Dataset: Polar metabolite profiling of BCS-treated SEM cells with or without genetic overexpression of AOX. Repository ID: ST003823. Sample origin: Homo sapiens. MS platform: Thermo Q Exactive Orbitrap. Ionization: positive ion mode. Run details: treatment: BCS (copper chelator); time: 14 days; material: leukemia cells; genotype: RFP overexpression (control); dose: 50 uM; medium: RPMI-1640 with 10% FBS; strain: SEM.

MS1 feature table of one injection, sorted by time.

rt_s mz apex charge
653 476.978 6.2e4 -
653 261.071 5.2e4 -
653 166.086 4.6e4 -
653 348.054 4.1e4 -
653 196.982 4.0e4 -
655 273.036 4.7e5 1
655 389.078 3.2e5 1
655 482.995 9.4e4 -
655 366.065 8.4e4 -
655 454.996 8.2e4 -
655 205.081 7.0e4 -
655 468.998 6.4e4 -
655 165.051 5.9e4 -
655 461.000 5.3e4 -
655 200.040 4.8e4 -
655 304.065 4.4e4 -
656 367.096 4.4e5 1
656 313.065 2.9e5 1
656 349.086 2.4e5 1
656 331.076 2.2e5 1
656 447.016 1.3e5 -
656 160.075 7.7e4 -
656 387.063 7.2e4 -
656 322.075 6.3e4 -
656 356.057 5.9e4 -
656 462.991 5.7e4 -
656 405.052 5.4e4 -
656 208.045 5.2e4 -
656 291.047 4.8e4 -
656 260.076 4.7e4 -
656 130.122 4.4e4 -
656 274.055 4.2e4 -
656 360.138 4.1e4 -
656 174.992 4.0e4 -
656 276.070 3.8e4 -
658 246.984 2.9e5 -
658 334.075 1.9e5 -
658 442.061 1.7e5 -
658 278.086 8.1e4 -
658 303.081 7.9e4 -
658 254.086 7.1e4 -
658 257.076 6.6e4 -
658 324.091 6.1e4 -
658 190.034 5.3e4 -
658 142.122 5.3e4 -
658 489.083 5.2e4 -
658 414.058 4.9e4 -
658 193.133 4.4e4 -
658 225.071 4.3e4 -
658 216.017 4.1e4 -
659 759.966 1.5e5 1
659 260.196 9.3e4 -
659 276.195 4.7e4 -
659 212.084 4.2e4 -
661 627.944 2.3e5 1
661 567.966 1.2e5 -
661 753.962 1.2e5 -
661 205.154 3.7e4 -
662 584.086 4.8e5 1
662 589.041 1.2e5 -
662 546.999 1.1e5 1
662 97.028 7.9e4 -
662 508.040 7.0e4 -
662 545.954 6.8e4 -
662 507.962 5.7e4 -
662 567.058 4.9e4 -
662 97.027 4.2e4 -
662 775.943 4.1e4 -
662 725.920 3.9e4 -
664 422.034 4.6e5 1
664 589.007 2.5e5 1
664 551.952 1.2e5 1
664 157.133 8.1e4 -
664 586.973 5.5e4 -
664 525.029 4.1e4 -
664 911.998 3.9e4 -
665 348.068 2.1e5 -
665 508.032 6.5e4 -
665 180.044 5.2e4 -
665 457.302 4.7e4 -
665 252.188 4.0e4 -
665 274.273 3.8e4 -
667 382.076 9.7e4 -
667 176.037 5.1e4 -
667 426.989 4.9e4 -
667 293.174 4.5e4 -
667 214.099 4.3e4 -
667 223.063 4.1e4 -
667 127.075 3.7e4 -
669 294.226 5.3e4 -
669 196.126 5.0e4 -
669 281.098 4.9e4 -
669 326.252 4.1e4 -
669 179.063 3.9e4 -
670 222.108 2.6e5 -
670 266.087 6.2e4 -
670 589.949 4.9e4 -
670 114.066 3.9e4 -
672 353.092 4.4e5 1
672 116.034 3.7e5 -
672 364.063 3.4e5 1
672 303.046 3.3e5 1
672 131.045 2.0e5 -
672 74.023 1.9e5 -
672 391.042 1.7e5 -
672 175.180 9.1e4 -
672 803.985 8.8e4 -
672 721.987 8.6e4 -
672 178.048 7.8e4 -
672 538.083 7.5e4 -
672 152.056 7.0e4 -
672 708.504 5.3e4 -
673 215.006 5.5e5 1
673 156.026 2.9e5 -
673 375.061 1.0e5 -
673 727.991 9.7e4 1
673 343.038 8.9e4 -
673 429.035 8.9e4 -
673 397.055 6.0e4 -
673 134.050 5.5e4 -
673 255.027 5.4e4 -
673 134.040 4.6e4 -
673 484.128 4.1e4 -
673 722.503 4.1e4 -
675 221.014 1.7e5 -
675 397.042 6.7e4 -
675 200.029 5.3e4 -
675 180.102 4.2e4 -
675 261.036 4.0e4 -
675 127.111 3.8e4 -
676 529.987 1.4e5 -
676 335.056 4.0e4 -
676 384.293 3.8e4 -
676 120.044 3.7e4 -
678 362.118 2.9e5 1
678 744.078 5.7e4 -
678 431.100 5.3e4 -
678 284.098 3.7e4 -
679 375.112 7.5e4 -
679 185.092 4.2e4 -
679 140.126 3.9e4 -
681 268.966 5.0e4 -
681 287.086 4.2e4 -
682 343.052 3.1e5 1
682 252.992 2.0e5 -
682 470.078 1.4e5 -
682 175.144 1.0e5 -
682 631.165 9.6e4 -
682 482.995 5.9e4 -
682 196.982 4.6e4 -
682 408.159 3.9e4 -
684 277.102 5.5e5 1
684 350.154 4.8e5 1
684 363.149 6.8e4 -
685 404.023 1.2e5 -
685 330.028 5.2e4 -
685 262.139 4.2e4 -
687 184.108 3.1e5 -
687 231.011 2.2e5 -
687 246.984 9.1e4 -
688 181.008 2.6e5 -
688 290.145 1.0e5 -
688 618.318 5.9e4 -
691 243.964 8.3e4 -
693 484.275 9.0e4 -
695 203.150 3.3e5 1
695 188.175 2.6e5 1
695 146.165 2.2e5 -
695 645.126 1.9e5 1
695 648.130 7.5e4 -
696 746.094 1.2e5 -
696 706.219 1.1e5 -
698 617.942 1.3e5 -
698 706.362 8.8e4 -
698 340.078 7.1e4 -
699 364.097 1.6e5 -
699 706.076 1.0e5 -
701 180.086 3.0e5 -
701 211.019 1.0e5 -
701 238.037 9.1e4 -
701 255.008 7.7e4 -
701 706.505 4.9e4 -
701 309.040 4.9e4 -
701 487.027 4.3e4 -
701 988.106 3.7e4 -
702 347.070 4.8e5 -
702 174.997 1.4e5 -
702 618.067 1.2e5 -
702 369.052 9.8e4 -
702 193.008 6.5e4 -
702 740.005 5.0e4 -
702 761.982 3.8e4 -
704 247.056 5.0e4 -
704 82.013 4.5e4 -
705 195.025 1.8e5 -
705 164.067 1.6e5 -
705 705.933 9.4e4 -
705 617.817 8.4e4 -
705 366.064 5.5e4 -
705 156.990 4.8e4 -
705 228.975 4.4e4 -
707 123.040 2.8e5 1
707 236.051 5.2e4 -
707 211.002 4.6e4 -
708 616.157 9.7e4 -
708 618.193 8.7e4 -
708 618.443 5.3e4 -
710 613.153 3.0e5 1
710 248.076 2.7e5 1
710 590.087 1.2e5 -
710 134.966 4.6e4 -
710 635.137 4.5e4 -
710 293.133 4.2e4 -
711 619.161 2.5e5 1
711 454.095 1.3e5 -
711 270.058 9.5e4 -
711 277.102 8.9e4 -
711 208.092 8.2e4 -
711 278.086 6.9e4 -
711 617.692 5.3e4 -
711 830.503 4.9e4 -
711 641.144 4.0e4 -
713 322.075 2.2e5 -
713 428.081 1.0e5 -
713 433.037 3.8e4 -
714 319.075 4.8e4 -
714 410.071 4.6e4 -
716 263.087 2.2e5 -
716 245.076 9.1e4 -
716 164.920 6.9e4 -
718 142.938 1.8e5 -
718 249.071 1.4e5 -
718 175.180 9.7e4 -
718 262.887 9.1e4 -
718 215.081 4.1e4 -
721 364.097 3.0e5 1
721 528.939 4.9e4 -
721 412.106 4.4e4 -
722 547.971 1.7e5 1
722 466.011 9.7e4 -
722 340.061 5.3e4 -
724 444.029 5.2e5 1
724 502.001 4.1e5 1
724 384.075 3.4e5 1
724 506.942 2.7e5 1
724 389.031 2.5e5 -
724 506.958 1.1e5 -
724 528.925 4.5e4 -
724 296.044 3.9e4 -
724 285.093 3.7e4 -
725 523.970 7.4e4 -
725 372.033 6.1e4 -
725 405.005 6.1e4 -
725 621.438 5.7e4 -
725 830.670 4.3e4 -
727 370.096 1.2e5 -
727 310.007 9.4e4 -
727 152.056 6.1e4 -
727 375.051 6.1e4 -
727 292.981 6.0e4 -
727 314.963 4.7e4 -
727 176.994 3.7e4 -
728 709.641 9.1e4 1
731 215.016 9.9e4 -
733 250.987 1.6e5 -
733 710.357 1.4e5 -
733 710.501 9.3e4 -
733 823.590 6.0e4 3
733 158.093 4.7e4 -
733 830.502 4.7e4 -
733 232.042 3.7e4 -
734 828.251 2.6e5 -
734 993.500 1.3e5 -
734 993.299 9.9e4 1
734 322.991 5.6e4 -
734 341.001 5.2e4 -
734 313.174 3.9e4 -
736 828.418 1.8e5 -
736 993.700 1.5e5 -
736 828.585 1.2e5 -
736 278.973 1.1e5 -
736 628.062 3.7e4 -
737 319.999 2.3e5 1
737 606.082 1.3e5 -
737 464.938 9.0e4 -
737 221.003 6.8e4 -
737 823.423 5.8e4 3
737 322.032 5.7e4 -
739 304.022 2.0e5 1
739 284.991 1.3e5 -
739 259.938 1.2e5 -
739 270.148 1.1e5 -
739 271.005 8.7e4 -
739 499.949 8.3e4 -
739 827.749 8.3e4 1
739 286.979 6.1e4 -
739 361.026 4.5e4 -
739 993.099 4.3e4 -
739 296.984 4.2e4 -
739 299.111 3.9e4 -
741 710.214 2.7e5 -
741 189.159 2.5e5 -
741 483.971 1.1e5 -
741 176.139 9.5e4 -
741 993.901 8.9e4 -
741 994.101 7.3e4 -
741 292.987 6.8e4 -
741 240.142 6.7e4 -
741 477.967 5.8e4 -
741 266.050 4.1e4 -
741 988.307 4.0e4 -
742 385.045 1.7e5 -
742 505.957 1.5e5 -
742 387.041 8.2e4 -
742 383.020 5.2e4 -
744 483.990 3.1e5 1
744 828.084 2.9e5 -
744 709.785 2.1e5 -
744 827.917 1.8e5 1
744 617.942 9.0e4 -
744 361.038 8.4e4 -
744 830.586 5.5e4 -
744 830.670 4.1e4 -
745 709.928 3.0e5 -
745 621.313 6.5e4 -
745 378.064 6.3e4 -
745 543.034 5.2e4 -
745 383.215 3.9e4 -
745 364.201 3.8e4 -
747 148.060 4.9e5 -
747 159.040 1.9e5 -
747 288.082 1.9e5 -
747 289.066 1.4e5 -
747 611.174 1.2e5 1
747 243.054 1.0e5 -
747 88.039 8.9e4 -
747 364.145 7.9e4 -
747 136.039 6.3e4 -
747 245.076 5.6e4 -
747 464.079 4.5e4 -
747 250.050 4.4e4 -
747 270.071 4.1e4 -
747 154.086 3.8e4 -
747 191.139 3.8e4 -
747 131.045 3.7e4 -
748 710.071 2.8e5 -
748 234.076 2.6e5 -
748 350.055 1.9e5 -
748 438.181 1.4e5 -
748 539.162 7.3e4 -
748 710.643 5.3e4 -
748 218.987 4.3e4 -
748 400.240 4.1e4 -
750 115.086 2.4e5 -
750 351.149 1.4e5 -
750 142.086 5.2e4 -
751 70.065 5.9e4 -
753 369.247 1.1e5 -
753 402.085 7.8e4 -
753 407.041 6.4e4 -
753 621.187 5.2e4 -
756 302.988 3.9e4 -
759 424.100 1.1e5 -
763 584.135 6.0e4 -
765 142.948 4.5e4 -
765 162.131 4.2e4 -
767 144.102 2.2e5 -
770 161.128 5.0e5 -
776 368.080 4.9e4 -
777 563.974 1.1e5 -
777 586.991 7.1e4 1
777 405.007 5.1e4 -
777 598.066 5.1e4 -
779 545.964 2.2e5 1
779 567.943 4.8e4 -
781 175.144 6.3e4 -
781 255.097 5.1e4 -
781 561.940 4.2e4 -
781 243.157 4.1e4 -
781 562.990 4.0e4 -
782 152.056 6.8e4 -
784 347.070 4.7e4 -
787 366.064 4.8e4 -
798 830.503 4.5e4 -
802 186.196 3.8e4 -
804 988.521 5.9e4 -
807 988.581 4.3e4 -
808 993.901 4.4e4 -
812 72.081 2.2e5 -
812 89.107 1.8e5 -
812 127.061 4.7e4 -
812 988.462 4.6e4 -
813 621.313 4.5e4 -
815 199.091 9.4e4 -
815 177.108 6.0e4 -
815 84.080 5.8e4 -
816 246.180 2.0e5 -
816 154.123 2.0e5 -
816 136.100 1.0e5 -
816 90.094 9.9e4 -
